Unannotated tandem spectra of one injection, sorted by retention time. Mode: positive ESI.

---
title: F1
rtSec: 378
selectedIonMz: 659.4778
ms2:
  89.059: 5
  133.086: 7
  177.112: 2
  227.201: 100
  228.204: 15
  229.206: 2
  463.251: 2
  641.448: 12
  642.452: 4
  659.478: 19

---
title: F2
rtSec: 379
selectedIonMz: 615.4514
ms2:
  89.059: 4
  133.086: 5
  177.111: 2
  227.201: 100
  228.205: 15
  229.207: 2
  419.226: 2
  597.422: 13
  598.426: 4
  615.452: 14

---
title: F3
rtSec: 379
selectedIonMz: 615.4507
ms2:
  89.059: 4
  133.086: 5
  177.113: 2
  227.201: 100
  228.204: 16
  229.207: 1
  419.226: 2
  597.420: 18
  598.423: 6
  615.451: 20

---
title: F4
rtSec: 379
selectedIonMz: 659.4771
ms2:
  89.059: 6
  133.086: 5
  177.112: 3
  227.201: 100
  228.205: 18
  463.251: 2
  597.420: 1
  641.448: 11
  642.452: 4
  659.477: 21

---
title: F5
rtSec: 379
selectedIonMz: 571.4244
ms2:
  89.059: 4
  133.086: 4
  177.112: 2
  227.201: 100
  228.204: 17
  229.207: 2
  375.199: 1
  553.395: 15
  554.399: 5
  571.425: 10

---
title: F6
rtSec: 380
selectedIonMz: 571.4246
ms2:
  89.060: 4
  133.086: 4
  177.113: 2
  227.201: 100
  228.204: 16
  229.207: 1
  375.200: 1
  553.395: 16
  554.398: 5
  571.425: 10

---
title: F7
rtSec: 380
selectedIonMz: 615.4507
ms2:
  89.060: 4
  133.086: 5
  177.112: 3
  227.201: 100
  228.204: 17
  229.208: 2
  419.225: 2
  597.422: 15
  598.425: 5
  615.451: 15

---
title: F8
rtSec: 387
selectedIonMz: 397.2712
ms2:
  84.088: 4
  84.878: 7
  142.944: 4
  167.015: 5
  237.217: 5
  271.148: 6
  297.102: 5
  395.227: 5
  395.328: 5
  397.266: 100

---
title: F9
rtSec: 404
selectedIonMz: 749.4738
ms2:
  87.043: 11
  187.146: 11
  227.194: 10
  549.272: 9
  551.343: 8
  611.351: 8
  611.388: 11
  693.399: 9
  747.478: 10
  749.472: 100

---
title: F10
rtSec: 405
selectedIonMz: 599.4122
ms2:
  109.099: 7
  133.089: 13
  177.112: 8
  220.051: 8
  227.201: 100
  227.242: 7
  228.204: 24
  255.227: 23
  441.261: 7
  482.262: 7

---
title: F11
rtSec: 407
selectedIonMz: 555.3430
ms2:
  171.137: 6
  227.201: 57
  228.203: 8
  255.235: 32
  256.234: 6
  257.224: 6
  552.865: 7
  553.321: 8
  553.370: 7
  555.347: 100

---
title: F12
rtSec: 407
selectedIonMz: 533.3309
ms2:
  89.061: 6
  227.202: 11
  255.234: 49
  256.239: 18
  419.245: 7
  519.066: 4
  530.305: 7
  531.303: 5
  531.390: 57
  533.331: 100

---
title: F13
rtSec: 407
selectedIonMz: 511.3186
ms2:
  89.061: 8
  133.087: 7
  227.201: 15
  238.291: 5
  255.233: 71
  256.238: 15
  342.183: 6
  377.216: 5
  500.329: 6
  511.316: 100

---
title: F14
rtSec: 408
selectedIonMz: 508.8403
ms2:
  89.058: 13
  133.087: 12
  227.201: 29
  228.206: 8
  255.231: 100
  256.240: 8
  315.214: 7
  327.201: 6
  500.322: 8
  507.303: 12

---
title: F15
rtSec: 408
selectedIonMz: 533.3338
ms2:
  133.084: 6
  166.094: 4
  227.206: 5
  255.232: 48
  303.109: 4
  522.840: 6
  530.301: 7
  530.861: 4
  531.384: 44
  533.335: 100

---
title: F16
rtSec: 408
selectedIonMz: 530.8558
ms2:
  89.059: 17
  133.085: 21
  177.113: 11
  211.212: 9
  254.146: 7
  255.233: 100
  256.237: 11
  519.862: 10
  522.339: 10
  529.297: 58

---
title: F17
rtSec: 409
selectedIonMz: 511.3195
ms2:
  89.057: 7
  133.086: 6
  227.200: 55
  228.203: 11
  255.235: 36
  256.237: 14
  276.159: 4
  500.335: 4
  508.846: 5
  511.318: 100

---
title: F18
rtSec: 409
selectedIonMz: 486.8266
ms2:
  89.059: 14
  133.083: 11
  177.108: 7
  211.206: 5
  255.232: 100
  256.233: 20
  257.238: 8
  333.183: 4
  415.258: 4
  485.270: 22

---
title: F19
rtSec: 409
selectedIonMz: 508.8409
ms2:
  89.060: 19
  211.205: 7
  227.203: 61
  228.203: 12
  255.232: 100
  256.236: 20
  500.326: 6
  500.825: 6
  507.292: 11
  508.839: 9

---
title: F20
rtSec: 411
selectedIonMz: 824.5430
ms2:
  255.233: 2
  256.234: 2
  595.329: 2
  820.590: 2
  824.543: 100

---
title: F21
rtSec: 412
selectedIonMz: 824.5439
ms2:
  255.233: 2
  256.235: 1
  595.330: 2
  820.590: 2
  821.597: 1
  824.544: 100

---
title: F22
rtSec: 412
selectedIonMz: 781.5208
ms2:
  551.302: 1
  779.514: 100
  781.522: 11

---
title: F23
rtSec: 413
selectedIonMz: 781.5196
ms2:
  779.513: 100
  781.520: 12

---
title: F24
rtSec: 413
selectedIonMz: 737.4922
ms2:
  735.487: 100
  737.494: 11

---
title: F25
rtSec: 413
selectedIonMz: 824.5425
ms2:
  133.083: 2
  255.230: 2
  256.241: 2
  595.326: 2
  820.581: 3
  821.515: 1
  821.609: 2
  824.542: 100

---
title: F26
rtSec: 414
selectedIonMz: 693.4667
ms2:
  691.461: 100
  693.467: 11

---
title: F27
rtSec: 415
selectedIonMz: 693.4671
ms2:
  463.252: 1
  691.461: 100
  693.466: 10

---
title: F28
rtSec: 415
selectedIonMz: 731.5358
ms2:
  89.059: 4
  133.087: 6
  177.108: 1
  255.232: 100
  256.235: 18
  507.276: 4
  713.502: 7
  714.511: 3
  731.534: 18

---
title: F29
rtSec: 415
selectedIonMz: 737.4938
ms2:
  507.276: 2
  735.487: 100
  737.493: 10

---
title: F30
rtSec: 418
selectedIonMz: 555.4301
ms2:
  89.059: 3
  133.086: 3
  177.113: 2
  255.232: 100
  256.235: 20
  257.239: 2
  331.171: 1
  537.400: 18
  538.403: 6
  555.426: 7

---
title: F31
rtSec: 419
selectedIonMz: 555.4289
ms2:
  89.059: 2
  133.086: 4
  255.232: 100
  256.235: 17
  257.240: 2
  537.398: 14
  538.402: 6
  539.402: 1
  555.427: 8

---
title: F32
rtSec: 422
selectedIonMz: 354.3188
ms2:
  95.019: 11
  117.073: 20
  135.081: 16
  231.173: 11
  296.285: 9
  313.288: 15
  329.658: 11
  331.303: 100
  332.302: 11
  354.320: 23

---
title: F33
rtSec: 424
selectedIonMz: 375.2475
ms2:
  125.018: 13
  134.060: 7
  181.086: 11
  185.114: 6
  227.206: 12
  228.198: 6
  232.912: 6
  297.233: 11
  333.301: 5
  375.249: 100

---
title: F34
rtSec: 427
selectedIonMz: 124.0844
ms2:
  84.057: 4
  114.964: 3
  124.087: 100

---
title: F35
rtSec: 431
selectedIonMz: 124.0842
ms2:
  79.056: 3
  81.071: 5
  83.059: 3
  121.022: 6
  124.087: 100

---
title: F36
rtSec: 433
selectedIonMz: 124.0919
ms2:
  83.060: 87
  84.055: 80
  107.061: 100

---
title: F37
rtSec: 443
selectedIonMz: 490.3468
ms2:
  85.098: 5
  89.059: 6
  133.085: 10
  166.085: 4
  177.112: 7
  239.239: 4
  283.265: 100
  284.266: 16
  488.299: 24
  488.796: 9

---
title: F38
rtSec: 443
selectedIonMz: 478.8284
ms2:
  89.058: 6
  124.081: 6
  133.085: 17
  177.111: 7
  188.104: 6
  239.238: 9
  283.263: 100
  284.267: 15
  470.321: 5
  470.813: 8

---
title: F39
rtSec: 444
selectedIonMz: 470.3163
ms2:
  89.057: 15
  133.084: 11
  166.085: 15
  173.082: 10
  193.114: 9
  239.238: 17
  283.264: 100
  284.270: 22
  333.189: 9
  470.314: 20

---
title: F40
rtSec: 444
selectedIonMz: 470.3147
ms2:
  87.045: 5
  89.057: 12
  95.087: 6
  178.110: 5
  187.057: 5
  232.127: 12
  283.262: 100
  284.265: 39
  397.254: 7
  470.317: 6

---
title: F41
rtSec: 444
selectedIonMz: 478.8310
ms2:
  89.057: 14
  173.011: 8
  188.103: 7
  239.235: 12
  240.241: 7
  259.205: 8
  283.222: 17
  283.264: 100
  284.263: 14
  285.279: 9

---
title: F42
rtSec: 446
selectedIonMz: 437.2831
ms2:
  89.064: 8
  91.073: 4
  133.070: 3
  133.087: 5
  177.117: 6
  239.246: 4
  283.265: 31
  284.271: 6
  377.258: 4
  437.285: 100

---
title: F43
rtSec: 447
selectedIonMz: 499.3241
ms2:
  81.071: 6
  93.070: 6
  97.100: 6
  143.109: 5
  175.161: 6
  324.238: 6
  414.368: 6
  496.306: 5
  497.338: 8
  499.324: 100

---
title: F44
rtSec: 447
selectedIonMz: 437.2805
ms2:
  80.947: 8
  127.147: 7
  202.159: 7
  283.267: 47
  284.279: 10
  377.263: 25
  414.666: 8
  435.223: 8
  435.305: 7
  437.281: 100

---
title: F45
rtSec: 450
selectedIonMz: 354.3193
ms2:
  75.025: 23
  95.017: 17
  117.073: 13
  131.091: 32
  141.107: 13
  149.100: 15
  313.285: 17
  331.302: 100
  332.306: 27
  354.324: 36

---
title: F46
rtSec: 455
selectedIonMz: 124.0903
ms2:
  83.062: 2
  124.087: 100

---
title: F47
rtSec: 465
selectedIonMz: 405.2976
ms2:
  164.966: 9
  187.084: 8
  196.991: 8
  223.052: 20
  255.234: 10
  347.171: 16
  360.330: 15
  365.169: 12
  395.151: 8
  405.303: 100

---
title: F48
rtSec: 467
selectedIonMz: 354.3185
ms2:
  77.007: 24
  95.015: 26
  117.072: 35
  131.088: 21
  313.290: 52
  314.298: 14
  331.303: 100
  332.308: 21
  338.343: 11
  354.321: 57

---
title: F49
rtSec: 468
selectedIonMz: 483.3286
ms2:
  165.061: 9
  203.129: 8
  225.175: 8
  240.902: 9
  244.231: 10
  340.290: 8
  404.835: 8
  481.203: 9
  481.350: 94
  483.329: 100

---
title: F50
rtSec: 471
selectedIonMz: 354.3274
ms2:
  95.015: 13
  113.078: 15
  117.073: 25
  131.090: 18
  295.283: 24
  313.292: 29
  331.303: 100
  332.308: 47
  333.314: 13
  349.310: 29

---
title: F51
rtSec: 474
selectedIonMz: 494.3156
ms2:
  85.092: 19
  89.055: 21
  177.086: 19
  177.111: 28
  185.122: 22
  254.153: 19
  297.278: 25
  311.296: 100
  312.297: 38
  494.313: 92

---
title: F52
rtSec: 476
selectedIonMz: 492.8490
ms2:
  87.041: 3
  89.059: 17
  107.069: 4
  133.085: 17
  175.094: 3
  177.083: 3
  177.109: 9
  283.261: 4
  311.295: 100
  312.301: 12

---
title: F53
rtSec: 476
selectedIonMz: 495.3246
ms2:
  89.058: 6
  131.071: 2
  133.061: 2
  133.086: 8
  177.113: 7
  221.138: 3
  267.271: 3
  311.295: 43
  312.300: 11
  495.324: 100

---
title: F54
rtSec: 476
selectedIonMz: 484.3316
ms2:
  117.092: 9
  123.118: 8
  133.085: 9
  143.145: 7
  188.107: 10
  267.268: 11
  311.296: 100
  312.299: 30
  481.272: 10
  481.357: 11

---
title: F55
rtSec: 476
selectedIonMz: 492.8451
ms2:
  79.055: 5
  89.057: 12
  124.080: 9
  133.085: 15
  177.120: 7
  232.145: 7
  268.266: 5
  311.295: 100
  312.302: 12
  484.829: 9

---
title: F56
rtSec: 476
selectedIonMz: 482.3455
ms2:
  90.060: 6
  133.086: 9
  155.098: 6
  177.115: 8
  188.102: 8
  254.144: 6
  311.293: 100
  312.298: 28
  444.273: 6
  480.298: 12

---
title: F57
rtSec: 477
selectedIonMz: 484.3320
ms2:
  84.899: 4
  85.103: 8
  89.062: 6
  95.086: 9
  133.084: 9
  173.156: 5
  267.264: 8
  268.275: 6
  311.294: 100
  312.299: 26

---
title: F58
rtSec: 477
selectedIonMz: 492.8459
ms2:
  89.060: 23
  133.084: 20
  232.138: 16
  239.167: 11
  267.263: 13
  309.193: 18
  311.294: 100
  363.240: 15
  399.713: 15
  431.090: 12

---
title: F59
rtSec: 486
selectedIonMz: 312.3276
ms2:
  88.073: 10
  97.105: 13
  128.107: 7
  203.186: 5
  213.118: 8
  268.305: 8
  276.029: 7
  301.811: 8
  310.312: 31
  312.329: 100

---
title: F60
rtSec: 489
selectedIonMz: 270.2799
ms2:
  83.084: 8
  84.081: 5
  85.065: 6
  230.134: 4
  230.195: 8
  252.272: 11
  270.281: 100

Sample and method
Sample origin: Homo sapiens
Mass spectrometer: maXis
Study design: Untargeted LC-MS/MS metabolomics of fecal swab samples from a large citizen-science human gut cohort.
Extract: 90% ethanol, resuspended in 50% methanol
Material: feces
Clinical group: unhealthy (not otherwise specified)
Dataset: AmericanGut3K dataset
Accession: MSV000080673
